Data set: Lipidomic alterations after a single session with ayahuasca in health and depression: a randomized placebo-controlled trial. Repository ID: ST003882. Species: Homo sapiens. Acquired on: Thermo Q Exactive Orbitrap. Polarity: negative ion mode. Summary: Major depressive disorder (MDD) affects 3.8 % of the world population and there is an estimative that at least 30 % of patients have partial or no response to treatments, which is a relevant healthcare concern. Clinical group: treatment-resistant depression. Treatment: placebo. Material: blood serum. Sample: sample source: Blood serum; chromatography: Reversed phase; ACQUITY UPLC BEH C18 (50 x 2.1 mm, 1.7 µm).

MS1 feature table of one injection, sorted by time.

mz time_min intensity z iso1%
293.891 9.41 1.4e5 - -
353.343 9.41 1.3e5 - -
431.030 9.41 1.3e5 - -
387.203 9.41 1.3e5 - -
677.291 9.41 1.1e5 - -
100.934 9.41 9.6e4 - -
116.328 9.41 9.5e4 - -
479.375 9.43 2.3e5 - -
465.579 9.43 1.8e5 - -
196.994 9.43 1.8e5 - -
341.196 9.43 1.2e5 - -
842.590 9.43 1.2e5 - -
393.171 9.43 8.7e4 - -
301.011 9.44 1.6e5 - -
778.587 9.44 1.5e5 - -
593.317 9.44 1.3e5 - -
743.295 9.44 1.3e5 - -
429.213 9.44 1.0e5 - -
127.077 9.44 8.6e4 - -
582.377 9.45 1.5e5 - -
711.305 9.45 1.4e5 - -
173.118 9.45 1.4e5 - -
633.327 9.45 1.4e5 - -
282.252 9.45 1.3e5 - -
156.005 9.45 1.2e5 - -
226.145 9.45 1.1e5 - -
532.982 9.45 1.1e5 - -
765.341 9.46 1.6e5 - -
471.290 9.47 1.9e5 - -
465.573 9.47 1.8e5 - -
248.080 9.47 1.4e5 - -
403.197 9.47 1.2e5 - -
194.989 9.47 1.0e5 - -
344.999 9.47 9.5e4 - -
141.012 9.49 2.2e5 - -
642.264 9.50 1.8e5 - -
684.598 9.50 1.6e5 - -
278.001 9.50 1.5e5 - -
171.020 9.50 1.3e5 - -
361.012 9.51 1.4e5 - -
201.077 9.51 1.4e5 - -
178.124 9.51 1.3e5 - -
473.281 9.51 9.0e4 - -
375.166 9.52 1.3e5 - -
512.328 9.53 1.6e5 - -
387.330 9.53 1.6e5 - -
301.011 9.53 1.3e5 - -
118.041 9.53 1.2e5 - -
621.002 9.53 1.1e5 - -
269.013 9.53 1.1e5 - -
216.004 9.53 1.0e5 - -
259.119 9.55 1.1e5 - -
245.997 9.55 1.0e5 - -
492.247 9.55 9.0e4 - -
920.631 9.56 1.7e5 - -
304.964 9.56 1.5e5 - -
327.254 9.56 1.3e5 - -
433.317 9.56 1.1e5 - -
221.999 9.56 8.8e4 - -
345.192 9.57 1.5e5 - -
186.114 9.57 1.2e5 - -
490.873 9.57 1.2e5 - -
137.025 9.57 1.2e5 - -
457.282 9.57 1.1e5 - -
302.999 9.58 1.6e5 - -
227.129 9.58 1.2e5 - -
644.358 9.58 9.9e4 - -
526.331 9.59 1.1e5 - -
213.114 9.59 1.0e5 - -
353.929 9.59 9.0e4 - -
159.103 9.61 1.5e5 - -
686.569 9.61 1.5e5 - -
255.124 9.61 1.0e5 - -
411.348 9.61 8.0e4 - -
474.854 9.62 1.4e5 - -
293.891 9.62 1.3e5 - -
387.203 9.62 1.3e5 - -
134.865 9.62 1.3e5 - -
472.917 9.62 1.2e5 - -
113.061 9.62 1.2e5 - -
465.036 9.62 1.2e5 - -
155.108 9.62 1.2e5 - -
461.240 9.62 8.7e4 - -
168.030 9.63 1.3e5 - -
229.144 9.64 1.6e5 - -
563.284 9.64 1.2e5 - -
445.244 9.64 1.2e5 - -
125.097 9.65 1.4e5 - -
356.965 9.65 1.3e5 - -
183.005 9.65 1.3e5 - -
299.187 9.65 1.2e5 - -
287.912 9.65 1.2e5 - -
282.252 9.65 1.1e5 - -
158.989 9.65 8.8e4 - -
482.298 9.65 8.5e4 - -
188.036 9.65 8.2e4 - -
418.326 9.67 1.4e5 - -
614.985 9.67 1.1e5 - -
355.978 9.67 1.0e5 - -
216.985 9.67 9.2e4 - -
361.187 9.68 1.5e5 - -
298.157 9.68 1.4e5 - -
816.576 9.68 1.4e5 - -
285.271 9.68 1.4e5 - -
545.015 9.68 9.8e4 - -
142.012 9.68 7.7e4 - -
239.129 9.69 1.8e5 - -
285.207 9.69 1.6e5 - -
741.335 9.69 1.1e5 - -
301.166 9.69 1.1e5 - -
347.172 9.69 1.0e5 - -
459.261 9.69 1.0e5 - -
235.954 9.70 2.9e5 - -
369.301 9.70 1.4e5 - -
389.182 9.70 1.3e5 - -
317.197 9.70 1.1e5 - -
209.004 9.70 1.0e5 - -
415.197 9.70 1.0e5 - -
333.156 9.70 9.0e4 - -
224.993 9.71 1.8e5 - -
216.989 9.71 1.6e5 - -
403.234 9.71 1.2e5 - -
149.009 9.71 1.1e5 - -
141.011 9.73 2.4e5 - -
471.292 9.73 1.3e5 - -
442.980 9.73 1.3e5 - -
173.082 9.73 1.2e5 - -
252.979 9.73 1.2e5 - -
448.336 9.73 1.0e5 - -
545.283 9.73 8.2e4 - -
313.931 9.74 2.6e5 - -
817.644 9.74 1.7e5 - -
765.341 9.74 1.4e5 - -
245.997 9.74 1.4e5 - -
343.176 9.74 1.2e5 - -
311.902 9.74 1.1e5 - -
267.233 9.74 9.9e4 - -
767.286 9.74 8.8e4 - -
532.981 9.75 1.2e5 - -
209.067 9.75 1.2e5 - -
341.197 9.75 1.1e5 - -
227.093 9.75 9.8e4 - -
270.252 9.75 9.1e4 - -
301.130 9.76 1.3e5 - -
178.124 9.76 1.3e5 - -
490.873 9.76 1.2e5 - -
278.001 9.76 1.0e5 - -
183.033 9.78 2.2e5 - -
558.302 9.78 1.5e5 - -
412.981 9.78 1.4e5 - -
364.889 9.78 1.4e5 - -
371.171 9.78 1.2e5 - -
478.986 9.78 1.0e5 - -
291.008 9.78 1.0e5 - -
357.156 9.78 9.3e4 - -
221.999 9.78 8.9e4 - -
171.020 9.78 7.9e4 - -
187.134 9.79 1.2e5 - -
313.239 9.79 1.1e5 - -
303.145 9.79 1.1e5 - -
893.612 9.79 9.6e4 - -
314.916 9.79 9.2e4 - -
448.997 9.81 1.4e5 - -
123.902 9.82 1.7e5 - -
412.951 9.82 1.3e5 - -
159.103 9.82 1.1e5 - -
224.023 9.84 1.2e5 - -
197.963 9.84 9.9e4 - -
169.929 9.85 3.7e5 - -
563.284 9.85 1.6e5 - -
418.326 9.85 1.4e5 - -
231.087 9.85 1.2e5 - -
459.261 9.85 1.1e5 - -
669.258 9.85 1.0e5 - -
390.295 9.85 8.6e4 - -
221.067 9.86 2.4e5 - -
495.343 9.86 2.3e5 - -
621.002 9.86 1.4e5 - -
268.902 9.86 1.3e5 - -
818.593 9.86 1.1e5 - -
141.092 9.86 1.0e5 - -
353.343 9.87 2.5e5 - -
226.145 9.87 1.5e5 - -
490.251 9.87 1.1e5 - -
156.005 9.87 1.1e5 - -
619.567 9.88 1.4e5 - -
200.174 9.88 1.4e5 - -
203.983 9.88 1.3e5 - -
742.336 9.88 1.0e5 - -
713.300 9.88 8.8e4 - -
392.906 9.91 1.3e5 - -
276.932 9.92 1.7e5 - -
217.017 9.92 1.4e5 - -
469.312 9.92 1.2e5 - -
113.061 9.92 1.2e5 - -
828.283 9.93 1.4e5 - -
148.970 9.93 1.4e5 - -
299.186 9.93 1.2e5 - -
568.361 9.94 3.6e5 - -
467.286 9.94 2.0e5 - -
